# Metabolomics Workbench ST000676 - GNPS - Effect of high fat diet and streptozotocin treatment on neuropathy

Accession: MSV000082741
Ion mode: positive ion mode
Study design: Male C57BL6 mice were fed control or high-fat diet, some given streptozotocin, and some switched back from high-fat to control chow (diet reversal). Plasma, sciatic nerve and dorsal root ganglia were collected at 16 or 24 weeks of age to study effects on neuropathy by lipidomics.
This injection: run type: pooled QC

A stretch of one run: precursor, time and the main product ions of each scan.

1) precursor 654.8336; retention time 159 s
**dominant, above 60% of base peak** 637.3055
**major, 25-60%** 581.2429
**minor, 5-25%** 638.3105 525.1807
**trace, below 5%** 582.2487 469.1156 393.0868 337.0237

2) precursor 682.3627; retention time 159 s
**dominant, above 60% of base peak** 682.3635
**minor, 5-25%** 637.3042 581.2415
**trace, below 5%** 622.3218 525.1823

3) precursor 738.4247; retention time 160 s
**dominant, above 60% of base peak** 738.4140
**minor, 5-25%** 637.3068 581.2434 102.1284
**trace, below 5%** 680.4692 659.3034 659.2813 525.1761 102.0915

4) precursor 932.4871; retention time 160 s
**dominant, above 60% of base peak** 654.3312 637.3029
**minor, 5-25%** 932.4844 581.2406
**trace, below 5%** 525.1794 279.1535

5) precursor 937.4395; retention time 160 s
**dominant, above 60% of base peak** 937.4341 659.2872
**major, 25-60%** 301.1393
**trace, below 5%** 583.3745

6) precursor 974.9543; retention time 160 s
**dominant, above 60% of base peak** 974.9547 659.2871 637.3043
**minor, 5-25%** 654.3325 638.3091 581.2444
**trace, below 5%** 966.4568 966.4297 660.2847 656.3270 655.3259 641.3210 640.3069 639.3152

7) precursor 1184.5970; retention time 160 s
**dominant, above 60% of base peak** 531.2745
**major, 25-60%** 1184.5970
**minor, 5-25%** 637.3049 548.3017 397.2012
**trace, below 5%** 654.3315 411.1785 307.1175 263.1271 119.0853

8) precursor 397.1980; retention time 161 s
**dominant, above 60% of base peak** 397.2018
**major, 25-60%** 119.0853
**minor, 5-25%** 263.1297 207.1039 199.1109 135.0828 133.0653
**trace, below 5%** 337.3148 315.2285 247.1260 217.1226 187.1033 175.1111 151.0800 135.0974 129.0545 115.0565 113.0571 111.0401 107.0856 95.0507

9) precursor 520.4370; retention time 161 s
**dominant, above 60% of base peak** 503.4062
**major, 25-60%** 433.1489 184.0738
**minor, 5-25%** 503.4513 503.3185 503.3024 503.2516 503.2256 502.3375 502.3136 485.3955 467.3952 467.3793 459.2297 377.1015 337.2699 321.0244 251.1918 239.1582 223.1739 104.1075
**trace, below 5%** 485.2914

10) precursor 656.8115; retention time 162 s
**dominant, above 60% of base peak** 639.3109
**major, 25-60%** 637.3020 583.2504
**minor, 5-25%** 656.8110 582.2430 581.2443 527.1845
**trace, below 5%** 654.3302 648.2878 640.3154 638.3167 526.1830 525.1796 395.0890 394.0884 393.0898 338.0267 337.0248

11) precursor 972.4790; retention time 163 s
**dominant, above 60% of base peak** 637.3055
**major, 25-60%** 972.4833 654.3319
**minor, 5-25%** 581.2424
**trace, below 5%** 638.3104 525.1834

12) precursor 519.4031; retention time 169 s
**dominant, above 60% of base peak** 519.4026
**minor, 5-25%** 303.2238 239.1585
**trace, below 5%** 517.7600 502.4023 501.4062 460.2488 459.3424 437.2038 321.2323

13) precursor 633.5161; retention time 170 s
**dominant, above 60% of base peak** 633.5155
**minor, 5-25%** 616.1833 531.2775 353.2012 103.0885 102.1280 59.0637
**trace, below 5%** 631.5037 615.4565 615.3882 571.1644 553.5088 531.2665 498.1657 397.2025 263.1275 219.1530 119.0805 103.1314

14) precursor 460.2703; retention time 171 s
**dominant, above 60% of base peak** 460.2652
**major, 25-60%** 415.2150 119.0813
**minor, 5-25%** 302.1398 281.1394 135.0747 107.0826
**trace, below 5%** 415.2316 91.0532

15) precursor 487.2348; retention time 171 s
**dominant, above 60% of base peak** 487.2393
**minor, 5-25%** 431.1884 431.1674 309.2104 297.1241 279.1166 243.1701 223.0577 223.0471
**trace, below 5%** 301.1443 209.0739 159.0790 147.1199

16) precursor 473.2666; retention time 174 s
**dominant, above 60% of base peak** 473.2650
**minor, 5-25%** 59.0634
**trace, below 5%** 456.2492 430.3049 413.2609 306.1929 305.1843 171.1165

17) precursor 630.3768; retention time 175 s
**dominant, above 60% of base peak** 531.2686
**major, 25-60%** 100.1135
**minor, 5-25%** 411.1733 397.2186 397.2036 397.1844 263.1310 119.0847
**trace, below 5%** 277.1036 177.0897 83.0909

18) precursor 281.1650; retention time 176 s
**dominant, above 60% of base peak** 151.0287 150.0263 149.0233
**major, 25-60%** 281.1662
**minor, 5-25%** 207.0907 122.0319 121.0282
**trace, below 5%** 263.2472 206.0933 206.0840 205.0959 203.0490 179.1422 137.0906 123.0382 122.0380 121.0980 98.9799 93.0336 71.0854 69.0697 57.0713

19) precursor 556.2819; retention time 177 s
**dominant, above 60% of base peak** 539.2573
**minor, 5-25%** 556.2816 483.1907 159.0799
**trace, below 5%** 539.4716 373.0976 372.0977 371.2310 371.0987 357.0659 356.0959 253.1173 231.0799 175.0139 131.0852 107.0541

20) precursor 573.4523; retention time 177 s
**dominant, above 60% of base peak** 573.4484
**minor, 5-25%** 555.4481
**trace, below 5%** 556.4914 59.0647

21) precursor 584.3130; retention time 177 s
**dominant, above 60% of base peak** 584.3134
**major, 25-60%** 539.2596
**minor, 5-25%** 483.1847 231.0811 159.0799
**trace, below 5%** 567.3397 526.2717 253.1306 175.0216 133.0856 107.0484

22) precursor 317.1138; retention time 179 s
**dominant, above 60% of base peak** 317.1183
**minor, 5-25%** 300.2686 299.2603 281.2585 281.2469 256.9727
**trace, below 5%** 298.9384 264.2437 263.2385 245.2348 111.1181 109.1039 95.0836 83.0844 71.0906 55.0580

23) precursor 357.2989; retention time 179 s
**dominant, above 60% of base peak** 357.2949 339.3068
**major, 25-60%** 283.2643 247.2370
**minor, 5-25%** 340.3378 265.2564 265.2485 247.2536 149.1307 95.0870 81.0718
**trace, below 5%** 55.0543

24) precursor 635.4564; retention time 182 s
**dominant, above 60% of base peak** 635.4615
**minor, 5-25%** 553.2605 355.2214
**trace, below 5%** 532.2742 355.2101 337.1980 301.1445 59.0630

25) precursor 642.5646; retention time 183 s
**dominant, above 60% of base peak** 642.5697
**major, 25-60%** 281.2427
**minor, 5-25%** 582.3621 579.5028 560.3615 522.3766 362.2378 361.2324 317.2728 245.2235 111.0874
**trace, below 5%** 361.2233 301.1322 263.2297 119.0918 88.1107

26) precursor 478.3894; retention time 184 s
**dominant, above 60% of base peak** 478.3835
**major, 25-60%** 88.1119
**minor, 5-25%** 239.1417 167.9931

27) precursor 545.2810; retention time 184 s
**dominant, above 60% of base peak** 435.1699
**major, 25-60%** 545.2795
**minor, 5-25%** 379.1067 229.0045 183.0427
**trace, below 5%** 165.0241 159.0148 144.9483

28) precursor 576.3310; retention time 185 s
**dominant, above 60% of base peak** 576.3312 531.2770
**minor, 5-25%** 397.2107 307.1172 263.1280 119.0854
**trace, below 5%** 558.4675 411.2075 411.1744 397.1942 279.1265 261.1140 243.1053 235.1483 205.0885 135.0822 133.0623 129.0573 111.0399

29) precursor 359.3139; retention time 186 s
**dominant, above 60% of base peak** 301.1415
**major, 25-60%** 342.0991 341.3091
**minor, 5-25%** 359.3181 341.3554 341.2958 323.2403 298.9506 239.2367 209.1946 128.9578 85.0654
**trace, below 5%** 342.3144 341.3234 71.0885 57.0770 55.0570

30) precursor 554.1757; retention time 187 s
**dominant, above 60% of base peak** 371.1020 355.0726
**major, 25-60%** 554.1717 281.0498 223.0646
**minor, 5-25%** 537.1385 519.1366 420.1814 419.1854 297.0854 267.0014
**trace, below 5%** 552.5018 453.2045 420.2030 415.0427 341.0321 341.0161 315.0985

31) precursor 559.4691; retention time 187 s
**dominant, above 60% of base peak** 559.4707
**minor, 5-25%** 541.4641
**trace, below 5%** 541.4891 541.4340 525.8835 499.2913 499.1849 347.2874 175.1485 59.0654

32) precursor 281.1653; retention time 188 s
**dominant, above 60% of base peak** 151.0275 150.0260
**major, 25-60%** 281.1638 149.0220
**minor, 5-25%** 207.0906 206.0848 205.0845 123.0348
**trace, below 5%** 263.2313 221.1485 207.1092 206.0973 151.0513 135.1161 127.0829 122.0304 121.0264 99.9756 97.0998 95.0872 58.0768 57.0733

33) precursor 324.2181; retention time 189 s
**dominant, above 60% of base peak** 324.2201
**major, 25-60%** 279.1598 149.0224
**minor, 5-25%** 205.0860
**trace, below 5%** 307.2604 279.0891 240.1489 113.0586 95.0884 57.0711

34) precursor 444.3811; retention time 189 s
**dominant, above 60% of base peak** 444.3855 324.2310 310.2119
**major, 25-60%** 384.2558 323.2188 309.2094
**minor, 5-25%** 427.3666 427.2546 384.2350 381.3879 324.2514 59.0692 59.0602
**trace, below 5%** 409.3625 383.2688 381.3660 363.3619 363.3377 335.2982

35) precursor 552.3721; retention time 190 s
**dominant, above 60% of base peak** 535.3378 184.0729
**major, 25-60%** 119.0844
**minor, 5-25%** 535.4348 534.4557 498.4361 445.0151 59.0650
**trace, below 5%** 535.3711 534.3380 401.2884 86.0979

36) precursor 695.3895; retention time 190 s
**dominant, above 60% of base peak** 580.5416
**major, 25-60%** 351.3105
**minor, 5-25%** 635.4673 635.3713 59.0615
**trace, below 5%** 579.5231 407.2492 184.0738

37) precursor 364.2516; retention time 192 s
**dominant, above 60% of base peak** 347.3038 329.2965 323.2275
**minor, 5-25%** 346.3021 341.2317 328.2880 327.2954 255.2589 254.2512 253.2617
**trace, below 5%** 328.3128 272.2672 97.1041 95.0890 83.0869 71.0866 57.0742

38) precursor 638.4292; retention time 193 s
**dominant, above 60% of base peak** 638.4318
**minor, 5-25%** 582.2510 59.0628
**trace, below 5%** 621.3101 621.2811 603.4850 582.2911 581.2424 496.3419 59.0733

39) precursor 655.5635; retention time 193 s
**dominant, above 60% of base peak** 638.3105
**major, 25-60%** 655.5601
**minor, 5-25%** 638.3494 582.2441
**trace, below 5%** 597.4705 595.2911 581.2433 581.2229 526.1963 525.1769 394.0828 59.0622

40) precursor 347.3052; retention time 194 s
**dominant, above 60% of base peak** 347.3005 329.2946
**major, 25-60%** 255.2748
**minor, 5-25%** 253.2570 116.1281 96.0957 71.0929 59.0670 57.0716
**trace, below 5%** 330.0301 98.9818 98.1047 72.0943

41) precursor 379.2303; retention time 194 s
**dominant, above 60% of base peak** 338.1972
**minor, 5-25%** 336.1789 101.1152 100.1104

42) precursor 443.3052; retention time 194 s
**dominant, above 60% of base peak** 323.2268
**major, 25-60%** 309.2095
**minor, 5-25%** 383.2470
**trace, below 5%** 401.2560 383.2844 341.2396 341.2210 327.2222 324.2404

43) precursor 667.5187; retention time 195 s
**dominant, above 60% of base peak** 667.5187
**minor, 5-25%** 607.5057 323.2288 309.2110
**trace, below 5%** 665.3977 383.2448 341.2253 327.2119

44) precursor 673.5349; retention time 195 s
**dominant, above 60% of base peak** 673.5385 329.2431
**minor, 5-25%** 367.2815
**trace, below 5%** 613.5123 389.2643

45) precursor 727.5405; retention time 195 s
**dominant, above 60% of base peak** 667.5193
**minor, 5-25%** 727.5406 443.2687 309.2104
**trace, below 5%** 668.5251 607.5025 383.2476 323.2271

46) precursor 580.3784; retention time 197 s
**dominant, above 60% of base peak** 302.1470 301.1399
**major, 25-60%** 219.1733
**minor, 5-25%** 580.3802 562.5115 562.4906 545.4972 524.3654 522.3660 301.1780 301.1640 184.0759
**trace, below 5%** 203.1457 184.0701

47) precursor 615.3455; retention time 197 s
**dominant, above 60% of base peak** 598.5042 580.5043 282.2568 281.2475
**major, 25-60%** 597.4231 580.5353 570.3929 415.2612 317.2619 264.2375 263.2343
**minor, 5-25%** 597.5214 597.2299 579.4847 562.5040 318.2720 299.2595 246.2207

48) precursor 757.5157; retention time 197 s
**dominant, above 60% of base peak** 757.5231 413.2682
**trace, below 5%** 697.5004 697.3984 695.5244 367.2938 367.2755 329.2375 301.1376

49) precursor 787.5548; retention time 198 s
**dominant, above 60% of base peak** 787.5507 443.2639
**minor, 5-25%** 727.5536 727.5228 727.4557 667.5226 443.3372 443.3031 309.2134
**trace, below 5%** 770.2863 729.4225 727.5823 727.4949 653.4761 635.5278 503.1904 383.2501 184.0775

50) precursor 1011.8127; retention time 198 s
**dominant, above 60% of base peak** 1011.8079 667.5217
**minor, 5-25%** 951.7214 727.5432
**trace, below 5%** 1008.5915 981.7394 951.6640 951.6093 727.4564 653.4977 635.4984 443.2555 401.2664 383.2467 309.2212

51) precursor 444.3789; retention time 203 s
**dominant, above 60% of base peak** 444.3817
**major, 25-60%** 59.0629
**minor, 5-25%** 384.2542 381.3724 324.2288 323.2260
**trace, below 5%** 427.3869 427.3711 427.3375 409.3618 399.2513 395.3474 391.3590 386.2522 384.2728 377.3278 363.3559 342.2436 325.2254 315.2549 311.3065 310.2157

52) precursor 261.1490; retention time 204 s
**dominant, above 60% of base peak** 140.0046 98.9769
**major, 25-60%** 220.1066 200.0520 141.0081
**minor, 5-25%** 201.0744 201.0614 160.0327 99.9834

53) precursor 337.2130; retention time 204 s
**dominant, above 60% of base peak** 337.2160 59.0632
**trace, below 5%** 279.0940 58.8895

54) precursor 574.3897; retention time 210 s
**dominant, above 60% of base peak** 557.4542 279.1583
**major, 25-60%** 205.0874 149.0202
**minor, 5-25%** 574.3936 539.4469 521.4237 515.3116 473.3713 460.3391 279.2416 277.2115 205.0782
**trace, below 5%** 305.2496 279.2221 279.1911 205.1023 185.1351 135.1192

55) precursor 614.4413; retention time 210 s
**dominant, above 60% of base peak** 614.4417
**major, 25-60%** 569.3838 281.2487
**minor, 5-25%** 597.5052 597.4784 597.3724 561.4710 554.2837 553.2856 317.2831 317.2642 299.2601 281.1405 263.2355 245.2274 179.1474 119.0847
**trace, below 5%** 554.2554 299.2392 137.0968

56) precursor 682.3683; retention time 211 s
**dominant, above 60% of base peak** 682.3784
**minor, 5-25%** 665.3478 665.3186 637.3525 637.3152 581.2410 531.2765
**trace, below 5%** 637.2725 545.2740 545.2460 441.1889 411.1781 409.1639 353.1967 353.1755 307.1316 307.1197 279.1190 237.1713 237.1615 133.0681 119.0848

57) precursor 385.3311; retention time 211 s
**dominant, above 60% of base peak** 385.3299
**minor, 5-25%** 350.3566 135.1201
**trace, below 5%** 284.2982 88.1132 59.0639

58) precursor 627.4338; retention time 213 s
**dominant, above 60% of base peak** 627.4396
**minor, 5-25%** 59.0629
**trace, below 5%** 591.3683 567.3411 413.2742 301.1449 301.1310 97.0784

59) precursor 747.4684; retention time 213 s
**dominant, above 60% of base peak** 730.4294 674.3785 618.3167 562.2725
**major, 25-60%** 747.4741 562.2540 506.1902 177.0890
**minor, 5-25%** 706.4751 685.4272 674.3434 633.1502 618.3484 618.2957 506.2143 456.1978 382.1452 276.1038 276.0912 111.0931
**trace, below 5%** 687.1669 438.1765

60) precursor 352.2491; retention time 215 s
**dominant, above 60% of base peak** 74.0978
**minor, 5-25%** 335.3156 279.0937 279.0828 201.0432
**trace, below 5%** 335.2115 334.3167 292.0813 204.1420 192.9259 120.0879 95.0855 88.1111

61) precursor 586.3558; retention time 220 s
**dominant, above 60% of base peak** 569.3267
**major, 25-60%** 586.3529 569.3766
**minor, 5-25%** 435.2676 119.0841
**trace, below 5%** 435.2366 413.2799 133.1086 133.0638

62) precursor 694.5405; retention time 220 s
**dominant, above 60% of base peak** 579.5323
**major, 25-60%** 694.5366
**trace, below 5%** 416.2704 415.2657 414.2547 407.2584 253.2529

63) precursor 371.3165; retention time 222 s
**dominant, above 60% of base peak** 129.0573 111.0460 59.0620
**major, 25-60%** 268.9816 266.9812 259.1910 241.1813 166.9557
**minor, 5-25%** 371.3112 355.0642 354.3412 268.9926 131.0934 128.0697 111.0374 101.0593
**trace, below 5%** 101.0695
